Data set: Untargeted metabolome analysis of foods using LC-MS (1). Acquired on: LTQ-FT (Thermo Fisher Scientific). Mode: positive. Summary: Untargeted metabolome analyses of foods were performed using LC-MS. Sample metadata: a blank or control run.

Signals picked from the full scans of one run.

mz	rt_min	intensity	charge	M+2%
552.415	96.17	3.4e3	-	-
1380.975	96.17	3.0e3	-	-
424.934	96.23	3.2e3	-	-
394.583	96.23	3.0e3	-	-
998.612	96.26	5.0e3	-	-
454.283	96.26	3.3e3	-	-
613.788	96.30	5.8e3	-	-
690.507	96.30	5.5e3	-	-
789.149	96.30	4.1e3	-	-
552.408	96.30	3.8e3	-	-
343.266	96.33	3.7e3	1	-
671.546	96.36	5.5e3	1	-
341.251	96.36	4.4e3	-	-
373.240	96.36	3.8e3	-	-
685.526	96.36	2.9e3	-	-
613.779	96.39	4.0e3	-	-
341.251	96.45	4.6e3	-	-
454.283	96.45	3.5e3	-	-
454.247	96.45	3.0e3	-	-
328.275	96.48	6.4e3	-	-
653.572	96.48	2.7e3	-	-
667.607	96.51	2.7e3	-	-
394.298	96.54	3.9e3	-	-
552.421	96.54	3.8e3	-	-
394.587	96.54	3.5e3	-	-
613.798	96.57	6.0e3	-	-
424.940	96.57	3.5e3	-	-
324.207	96.57	3.4e3	-	-
460.352	96.57	2.7e3	-	-
613.767	96.60	3.4e3	-	-
936.554	96.60	3.4e3	-	-
935.553	96.72	5.5e3	-	-
613.779	96.72	5.4e3	-	-
952.533	96.72	2.8e3	1	-
394.579	96.72	2.7e3	-	-
341.251	96.75	4.3e3	1	-
394.298	96.78	3.8e3	-	-
640.560	96.78	3.0e3	-	-
373.240	96.78	2.9e3	-	-
378.248	96.78	2.9e3	-	-
613.810	96.78	2.6e3	-	-
690.497	96.81	5.4e3	-	-
552.403	96.81	4.0e3	-	-
424.928	96.81	3.6e3	-	-
394.573	96.81	3.1e3	-	-
345.282	96.90	6.2e3	1	-
472.257	96.90	5.0e3	-	-
283.263	96.90	4.9e3	-	-
789.145	96.90	4.3e3	-	-
324.207	96.90	2.9e3	-	-
923.572	96.93	2.8e3	-	-
690.515	96.97	5.3e3	-	-
789.155	96.97	3.9e3	-	-
613.787	97.00	5.3e3	-	-
1380.967	97.00	3.1e3	-	-
922.568	97.03	3.8e3	-	-
891.527	97.06	5.8e3	1	20
613.766	97.12	6.1e3	-	-
690.486	97.12	6.0e3	-	-
789.122	97.12	4.7e3	-	-
552.391	97.12	3.6e3	-	-
424.920	97.15	3.1e3	-	-
373.241	97.18	3.2e3	-	-
341.251	97.21	4.9e3	-	-
847.500	97.24	5.9e3	1	-
324.207	97.24	3.5e3	-	-
422.257	97.24	3.3e3	-	-
864.489	97.24	3.0e3	-	-
552.409	97.27	3.7e3	-	-
1380.969	97.27	3.5e3	-	-
878.542	97.27	3.4e3	1	-
654.539	97.30	4.5e3	1	-
613.805	97.30	2.7e3	-	-
690.515	97.33	5.2e3	-	-
789.160	97.33	3.6e3	-	-
324.207	97.39	3.5e3	-	-
613.780	97.48	5.0e3	-	-
424.929	97.48	3.0e3	-	-
552.399	97.48	3.0e3	-	-
394.574	97.48	2.8e3	-	-
690.477	97.51	3.4e3	-	-
427.292	97.51	3.2e3	-	-
803.473	97.54	5.9e3	-	-
834.516	97.54	3.7e3	1	-
454.247	97.60	3.4e3	-	-
535.289	97.60	2.9e3	-	-
526.432	97.60	2.7e3	-	-
283.263	97.63	5.0e3	1	-
391.284	97.66	4.9e3	-	-
552.414	97.66	2.8e3	-	-
520.257	97.70	2.9e3	1	-
994.475	97.72	4.8e3	1	20
394.586	97.76	2.7e3	-	-
732.547	97.79	2.8e3	-	-
690.502	97.82	6.1e3	-	-
613.788	97.82	5.7e3	-	-
552.407	97.82	3.6e3	-	-
1380.960	97.82	3.0e3	-	-
283.263	97.85	4.5e3	-	-
759.448	97.88	5.4e3	-	-
790.490	97.88	4.4e3	1	-
690.522	97.91	5.1e3	-	-
613.798	97.91	5.1e3	-	-
746.464	97.91	3.9e3	-	-
394.591	97.91	2.7e3	-	-
422.257	97.91	2.6e3	-	-
613.768	98.00	3.2e3	-	-
644.591	98.03	2.8e3	-	-
715.421	98.10	3.9e3	-	-
341.251	98.22	4.3e3	1	-
688.521	98.22	3.1e3	1	-
427.291	98.22	3.1e3	-	-
1381.002	98.22	3.0e3	-	-
690.531	98.26	5.0e3	-	-
702.437	98.26	2.6e3	-	-
283.263	98.29	5.2e3	-	-
613.816	98.29	4.1e3	-	-
706.173	98.29	2.9e3	1	40
552.437	98.29	2.7e3	-	-
658.510	98.32	3.3e3	1	-
364.269	98.32	3.3e3	-	-
454.247	98.32	3.0e3	-	-
671.395	98.38	3.7e3	-	-
297.242	98.41	6.2e3	-	-
464.130	98.47	3.9e3	-	-
644.495	98.47	3.9e3	-	-
645.398	98.47	3.2e3	1	-
552.429	98.50	3.4e3	-	-
424.948	98.50	2.6e3	-	-
481.156	98.53	4.5e3	-	-
444.299	98.53	3.1e3	-	-
378.249	98.53	2.8e3	-	-
283.263	98.56	3.8e3	-	-
324.207	98.56	2.7e3	-	-
427.291	98.56	2.7e3	-	-
394.298	98.60	2.8e3	-	-
613.786	98.63	5.6e3	-	-
645.398	98.63	3.6e3	1	-
552.408	98.63	3.5e3	-	-
424.931	98.63	3.3e3	-	-
394.581	98.63	3.1e3	-	-
472.257	98.69	4.8e3	-	-
789.159	98.69	3.8e3	-	-
613.795	98.75	4.8e3	-	-
600.369	98.75	4.7e3	1	-
600.469	98.81	5.0e3	1	-
283.263	98.84	4.4e3	-	-
1380.978	98.84	2.9e3	-	-
424.935	98.84	2.8e3	-	-
394.298	98.87	3.2e3	-	-
343.266	98.90	2.9e3	-	-
613.773	98.93	4.8e3	-	-
552.398	98.93	3.4e3	-	-
671.547	98.93	2.7e3	-	-
690.517	98.99	5.2e3	-	-
613.795	98.99	4.7e3	-	-
613.804	99.02	4.0e3	-	-
341.251	99.02	3.8e3	-	-
690.527	99.05	4.1e3	-	-
454.247	99.05	2.8e3	-	-
690.507	99.11	5.1e3	-	-
789.147	99.11	3.5e3	-	-
552.422	99.14	3.3e3	-	-
394.589	99.14	2.7e3	-	-
328.275	99.17	3.0e3	-	-
556.442	99.21	5.0e3	1	-
613.816	99.21	3.4e3	-	-
552.416	99.24	3.2e3	-	-
345.282	99.30	2.8e3	-	-
394.298	99.45	3.5e3	-	-
424.930	99.45	2.7e3	-	-
283.263	99.49	4.5e3	-	-
512.416	99.52	4.7e3	1	-
427.291	99.52	2.9e3	-	-
667.607	99.58	4.2e3	-	-
613.790	99.58	4.0e3	-	-
552.413	99.58	2.9e3	-	-
341.251	99.61	3.7e3	-	-
440.304	99.64	3.3e3	-	-
552.428	99.64	3.0e3	-	-
297.242	99.67	4.7e3	-	-
672.526	99.67	2.7e3	-	-
653.572	99.70	6.1e3	-	-
720.189	99.70	3.2e3	1	33
552.404	99.70	3.0e3	-	-
690.501	99.74	4.8e3	-	-
468.390	99.77	3.9e3	1	-
789.156	99.86	3.1e3	-	-
613.756	99.95	4.4e3	-	-
789.112	99.95	4.0e3	-	-
552.383	99.95	2.9e3	-	-
394.298	99.98	3.1e3	-	-
328.275	100.01	3.0e3	-	-
613.766	100.08	6.2e3	-	-
283.263	100.08	5.2e3	-	-
552.391	100.08	4.4e3	-	-
394.568	100.08	3.8e3	-	-
667.608	100.10	6.0e3	-	-
454.283	100.10	5.7e3	-	-
424.919	100.10	4.1e3	-	-
654.576	100.10	3.4e3	-	-
920.645	100.10	2.7e3	-	-
690.480	100.13	6.2e3	-	-
644.591	100.13	4.8e3	1	-
1109.979	100.13	3.0e3	-	-
821.504	100.16	5.9e3	-	-
658.511	100.16	5.5e3	1	-
328.274	100.16	5.4e3	-	-
424.363	100.16	5.3e3	-	-
438.379	100.16	5.2e3	1	-
396.259	100.16	4.2e3	-	-
378.249	100.16	4.0e3	-	-
444.299	100.16	3.2e3	-	-
378.285	100.16	3.1e3	-	-
597.458	100.16	2.8e3	-	-
424.927	100.19	5.8e3	-	-
454.247	100.19	5.7e3	-	-
1380.949	100.19	5.6e3	-	-
394.577	100.19	5.0e3	-	-
422.293	100.19	4.9e3	-	-
654.537	100.19	4.8e3	-	-
440.304	100.19	4.6e3	-	-
341.251	100.19	4.6e3	-	-
920.655	100.19	4.5e3	-	-
460.338	100.19	4.2e3	-	-
1104.776	100.19	4.0e3	-	-
502.184	100.19	3.9e3	-	-
373.240	100.19	3.9e3	-	-
997.610	100.19	3.7e3	-	-
688.420	100.19	3.4e3	-	-
459.282	100.19	3.1e3	-	-
392.228	100.19	2.9e3	-	-
954.869	100.19	2.7e3	-	-
368.273	100.19	2.7e3	-	-
324.207	100.19	2.6e3	-	-
490.268	100.21	4.1e3	-	-
502.191	100.21	4.0e3	-	-
834.616	100.21	3.0e3	-	-
504.247	100.21	2.7e3	-	-
380.337	100.24	6.0e3	-	-
432.296	100.24	4.5e3	-	-
392.264	100.24	3.5e3	-	-
866.533	100.24	3.1e3	-	-
656.401	100.24	2.8e3	-	-
328.275	100.27	5.4e3	-	-
394.353	100.27	4.9e3	-	-
441.271	100.27	4.3e3	-	-
417.296	100.27	2.9e3	-	-
363.311	100.27	2.7e3	-	-
345.282	100.30	5.1e3	-	-
249.206	100.30	4.9e3	-	-
502.198	100.30	3.8e3	-	-
700.427	100.30	3.4e3	-	-
452.395	100.30	2.8e3	-	-
552.428	100.30	2.6e3	-	-
688.421	100.32	4.2e3	-	-
585.477	100.32	3.3e3	-	-
553.431	100.32	3.3e3	-	-
461.304	100.32	3.0e3	-	-
422.257	100.35	5.5e3	-	-
672.411	100.35	5.1e3	-	-
424.923	100.35	4.5e3	-	-
394.572	100.35	4.1e3	-	-
761.467	100.35	4.0e3	-	-
716.552	100.35	3.4e3	-	-
1109.951	100.35	3.3e3	-	-
281.248	100.35	2.8e3	-	-
1380.977	100.38	5.9e3	-	-
436.273	100.38	4.2e3	-	-
1104.798	100.38	3.9e3	-	-
509.405	100.38	3.2e3	-	-
357.246	100.38	2.8e3	-	-
960.956	100.38	2.8e3	-	-
1118.864	100.38	2.7e3	-	-
350.326	100.40	3.9e3	-	-
790.590	100.40	3.7e3	-	-
266.233	100.40	3.6e3	-	-
630.175	100.40	3.5e3	-	-
336.311	100.40	3.2e3	-	-
486.237	100.40	3.1e3	-	-
346.259	100.40	2.9e3	-	-
689.424	100.40	2.6e3	-	-
613.813	100.43	5.8e3	-	-
541.451	100.43	3.0e3	-	-
341.251	100.46	5.3e3	-	-
249.206	100.46	4.9e3	-	-
777.477	100.46	4.1e3	-	-
733.451	100.46	3.8e3	-	-
472.294	100.46	2.8e3	-	-
424.254	100.46	2.6e3	-	-
909.557	100.48	6.3e3	-	-
571.461	100.48	4.0e3	-	-
690.443	100.48	2.7e3	-	-
486.273	100.48	2.7e3	-	-
837.208	100.48	2.7e3	-	-
672.526	100.51	5.1e3	-	-
730.568	100.51	3.9e3	-	-
410.239	100.51	3.5e3	-	-
468.263	100.51	3.3e3	-	-
1381.002	100.54	6.3e3	-	-
865.530	100.54	6.2e3	-	-
394.592	100.54	5.4e3	-	-
672.411	100.54	5.1e3	-	-
920.687	100.54	4.7e3	-	-
1104.819	100.54	4.4e3	-	-
717.440	100.54	4.2e3	-	-
892.544	100.54	4.1e3	1	-
301.274	100.54	4.0e3	-	-
343.266	100.54	3.7e3	-	-
502.207	100.54	3.6e3	-	-
746.563	100.54	3.3e3	-	-
355.230	100.54	2.8e3	-	-
563.243	100.54	2.6e3	-	-
518.710	100.56	2.9e3	-	-
399.285	100.56	2.7e3	-	-
954.585	100.56	2.6e3	-	-
422.293	100.59	6.0e3	-	-
424.946	100.59	5.8e3	-	-
328.274	100.59	5.4e3	-	-
654.539	100.59	5.3e3	-	-
460.358	100.59	4.2e3	-	-
406.244	100.59	3.3e3	-	-
730.568	100.62	5.5e3	-	-
359.261	100.62	3.4e3	-	-
198.184	100.62	2.7e3	-	-
266.233	100.64	3.5e3	-	-
346.259	100.64	3.4e3	-	-
465.379	100.64	2.8e3	-	-
996.605	100.67	6.0e3	-	-
394.576	100.67	5.5e3	-	-
424.927	100.67	5.4e3	-	-
253.086	100.67	3.0e3	-	-
378.249	100.70	5.2e3	-	-
702.536	100.70	4.3e3	1	-
483.409	100.70	3.5e3	-	-
518.337	100.70	2.9e3	-	-
655.552	100.70	2.7e3	-	-
328.275	100.72	4.2e3	-	-
752.555	100.72	2.8e3	-	-
496.421	100.75	5.2e3	1	-
394.572	100.75	4.9e3	-	-
490.268	100.75	4.4e3	-	-
733.452	100.75	3.7e3	-	-
461.304	100.75	3.5e3	-	-
421.353	100.75	3.2e3	-	-
396.259	100.78	4.7e3	-	-
460.346	100.78	4.0e3	-	-
502.197	100.78	4.0e3	-	-
511.305	100.81	2.7e3	-	-
249.206	100.83	5.7e3	-	-
774.595	100.83	5.1e3	-	-
761.467	100.83	5.1e3	-	-
364.269	100.83	4.5e3	-	-
267.268	100.83	3.9e3	-	-
460.325	100.83	3.9e3	-	-
702.538	100.83	3.8e3	-	-
373.241	100.83	3.7e3	-	-
628.385	100.83	3.7e3	-	-
920.631	100.83	3.2e3	-	-
613.754	100.83	3.1e3	-	-
1109.884	100.83	2.7e3	-	-
658.510	100.86	5.1e3	-	-
461.304	100.86	4.8e3	-	-
427.292	100.86	3.7e3	-	-
954.844	100.86	2.7e3	-	-
789.135	100.89	6.2e3	-	-
301.274	100.89	4.9e3	-	-
805.494	100.89	4.5e3	-	-
634.453	100.89	2.8e3	-	-
628.500	100.94	5.2e3	-	-
686.541	100.94	5.1e3	-	-
658.511	100.94	3.8e3	-	-
408.368	100.94	3.2e3	-	-
562.362	100.94	2.7e3	-	-
249.206	100.97	6.4e3	-	-
336.326	100.97	5.8e3	1	-
865.531	100.97	5.4e3	-	-
424.931	100.97	5.4e3	-	-
475.317	100.97	3.9e3	-	-
436.306	100.99	6.2e3	1	-
198.185	100.99	4.6e3	-	-
301.274	100.99	4.4e3	-	-
493.294	100.99	4.4e3	-	-
502.190	100.99	3.8e3	-	-
672.526	100.99	2.8e3	-	-
297.242	101.02	5.7e3	-	-
967.603	101.02	5.2e3	1	-
489.332	101.02	3.9e3	-	-
668.348	101.02	3.6e3	-	-
611.603	101.02	3.0e3	-	-
540.302	101.02	2.6e3	-	-
394.586	101.05	6.2e3	-	-
424.937	101.05	5.6e3	-	-
1104.790	101.05	4.9e3	-	-
502.198	101.05	4.2e3	-	-
920.666	101.05	4.2e3	-	-
949.593	101.05	3.6e3	-	-
436.273	101.05	3.5e3	-	-
266.232	101.05	3.2e3	-	-
518.337	101.05	2.9e3	-	-
